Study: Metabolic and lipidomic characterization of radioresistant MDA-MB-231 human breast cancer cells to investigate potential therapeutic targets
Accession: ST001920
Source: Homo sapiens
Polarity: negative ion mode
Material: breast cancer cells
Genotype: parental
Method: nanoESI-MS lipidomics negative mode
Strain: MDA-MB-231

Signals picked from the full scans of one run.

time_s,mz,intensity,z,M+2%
5,591.6,1.9e3,-,-
5,622.1,1.9e3,-,-
5,777.5,1.9e3,-,-
5,507.0,1.9e3,-,-
5,785.2,4.0e3,-,-
5,821.6,1.9e3,-,-
5,745.5,1.8e3,-,-
5,721.6,2.2e3,-,-
5,618.4,1.9e3,-,-
5,778.7,1.8e3,-,-
5,552.2,3.3e3,1,-
5,1068.7,2.9e3,1,-
5,1039.7,2.2e3,-,-
5,1086.4,2.2e3,1,-
5,773.5,2.2e3,-,-
5,766.6,1.9e3,-,-
5,757.5,1.9e3,-,-
5,583.9,4.9e3,-,-
5,748.7,3.8e3,-,-
5,758.1,3.7e3,-,-
5,589.8,3.2e3,-,-
5,589.1,2.9e3,-,-
5,626.3,2.6e3,-,-
5,577.4,2.3e3,-,-
5,631.7,2.2e3,-,-
5,773.6,2.2e3,-,-
5,837.3,2.1e3,1,-
5,633.8,2.0e3,-,-
5,792.4,1.9e3,-,-
6,578.0,4.7e3,-,-
6,560.4,4.4e3,-,-
6,775.6,2.6e3,-,-
6,722.5,2.4e3,-,-
6,1014.8,2.1e3,-,-
6,776.5,2.1e3,-,-
6,639.8,2.0e3,-,-
6,775.9,1.9e3,-,-
6,511.0,4.2e3,-,-
6,598.0,2.6e3,-,-
6,624.1,2.3e3,-,-
6,883.7,2.0e3,-,-
6,806.4,2.5e3,-,-
6,507.1,1.9e3,-,-
6,1036.6,1.9e3,-,-
6,1041.8,1.9e3,-,-
6,601.1,1.8e3,-,-
6,886.7,3.6e3,-,-
6,831.3,2.4e3,-,-
6,600.4,2.2e3,-,-
6,861.6,3.5e3,-,-
6,836.6,3.5e3,-,-
6,784.1,2.7e3,-,-
6,819.5,2.6e3,-,-
6,621.3,1.9e3,-,-
6,886.6,5.1e3,-,-
6,509.1,5.0e3,-,-
6,607.0,4.0e3,-,-
6,590.2,3.8e3,-,-
6,600.1,3.2e3,-,-
6,750.8,2.1e3,-,-
6,1042.4,2.1e3,-,-
6,791.4,2.0e3,-,-
6,777.5,1.8e3,-,-
6,596.1,4.7e3,-,-
6,590.1,3.5e3,-,-
6,761.7,2.8e3,-,-
6,618.0,2.8e3,-,-
6,1065.4,2.2e3,-,-
6,606.3,2.1e3,-,-
6,859.6,2.0e3,1,-
6,835.0,1.9e3,-,-
6,616.3,4.1e3,-,-
6,559.5,3.9e3,-,-
7,539.1,4.6e3,-,-
7,534.4,4.3e3,-,-
7,569.2,2.7e3,-,-
7,533.2,2.6e3,-,-
7,549.1,2.1e3,-,-
7,1037.7,1.9e3,-,-
7,760.9,4.9e3,-,-
7,789.1,3.2e3,-,-
7,593.2,3.2e3,-,-
7,834.3,2.6e3,-,-
7,864.6,2.5e3,-,-
7,911.6,2.0e3,-,-
7,608.5,4.3e3,-,-
7,607.0,4.1e3,-,-
7,558.2,3.4e3,-,-
7,617.0,2.9e3,-,-
7,636.9,2.0e3,-,-
7,599.2,1.9e3,-,-
7,744.6,1.9e3,-,-
7,862.6,2.2e3,-,-
7,636.1,2.0e3,-,-
7,837.5,2.0e3,-,-
7,873.5,1.8e3,-,-
7,771.6,1.8e3,1,-
7,761.3,4.2e3,1,-
7,591.3,3.2e3,-,-
7,552.2,2.9e3,-,-
7,833.5,2.8e3,-,-
7,883.5,2.3e3,1,-
7,611.4,4.3e3,-,-
7,509.4,4.3e3,-,-
7,818.6,3.6e3,-,-
7,510.3,2.8e3,-,-
7,784.8,2.8e3,-,-
7,642.0,2.1e3,-,-
7,1095.7,1.8e3,1,-
7,835.6,4.2e3,-,-
7,808.6,4.1e3,-,-
7,591.5,3.2e3,-,-
7,722.6,2.4e3,-,-
7,576.6,2.1e3,-,-
7,1068.8,1.9e3,-,-
8,560.6,4.7e3,-,-
8,616.0,4.7e3,1,-
8,863.6,4.6e3,-,-
8,587.9,4.5e3,-,-
8,537.9,3.8e3,-,-
8,508.6,3.3e3,-,-
8,718.6,3.1e3,1,-
8,640.1,2.3e3,-,-
8,634.2,2.3e3,-,-
8,1063.4,2.2e3,1,-
8,587.8,3.4e3,-,-
8,790.7,2.8e3,-,-
8,605.8,2.1e3,-,-
8,790.0,1.9e3,-,-
8,838.6,1.8e3,-,-
8,611.3,4.6e3,-,-
8,540.2,3.0e3,-,-
8,762.4,2.6e3,-,-
8,804.5,2.1e3,-,-
8,614.6,2.0e3,-,-
8,612.6,4.0e3,-,-
8,551.1,3.6e3,-,-
8,810.5,2.3e3,1,-
8,619.0,1.9e3,-,-
8,807.2,3.1e3,-,-
8,809.3,2.5e3,-,-
8,1040.4,2.5e3,-,-
8,832.9,1.9e3,-,-
8,567.1,4.5e3,-,-
8,576.2,3.1e3,-,-
8,776.7,2.3e3,-,-
8,599.5,2.2e3,-,-
8,1014.6,2.2e3,1,-
8,764.5,1.9e3,-,-
8,579.2,2.7e3,-,-
8,632.0,2.5e3,-,-
8,819.5,2.4e3,-,-
8,533.0,2.3e3,-,-
8,1032.8,2.3e3,-,-
8,775.6,2.2e3,-,-
8,716.6,2.0e3,-,-
8,813.5,1.9e3,-,-
8,534.5,5.0e3,-,-
8,787.3,4.7e3,-,-
8,512.3,2.0e3,-,-
8,804.3,1.8e3,-,-
9,538.0,4.9e3,-,-
9,591.7,2.6e3,-,-
9,745.7,2.2e3,-,-
9,608.4,4.3e3,-,-
9,510.4,3.5e3,-,-
9,559.9,3.4e3,-,-
9,883.7,2.3e3,-,-
9,549.6,2.0e3,-,-
9,1036.4,2.0e3,-,-
9,887.6,4.7e3,1,-
9,789.7,3.8e3,-,-
9,578.4,3.8e3,-,-
9,834.0,2.6e3,-,-
9,558.3,4.7e3,-,-
9,577.9,4.4e3,-,-
9,886.6,4.2e3,-,-
9,861.6,3.0e3,-,-
9,838.5,2.3e3,1,-
9,626.4,2.2e3,-,-
9,634.9,2.0e3,-,-
9,1014.3,1.9e3,-,-
9,621.1,1.8e3,-,-
9,509.1,4.9e3,-,-
9,511.2,4.8e3,-,-
9,719.6,2.2e3,-,-
9,553.0,1.9e3,-,-
9,557.1,3.9e3,-,-
9,758.2,3.6e3,-,-
9,775.5,3.0e3,-,-
9,589.2,2.9e3,-,-
9,581.7,2.7e3,-,-
9,1012.6,2.1e3,1,-
9,641.2,2.0e3,-,-
9,484.2,2.0e3,-,-
9,596.6,3.4e3,-,-
9,719.7,2.3e3,-,-
9,1060.8,1.9e3,-,-
9,810.2,2.8e3,1,-
9,616.7,2.8e3,-,-
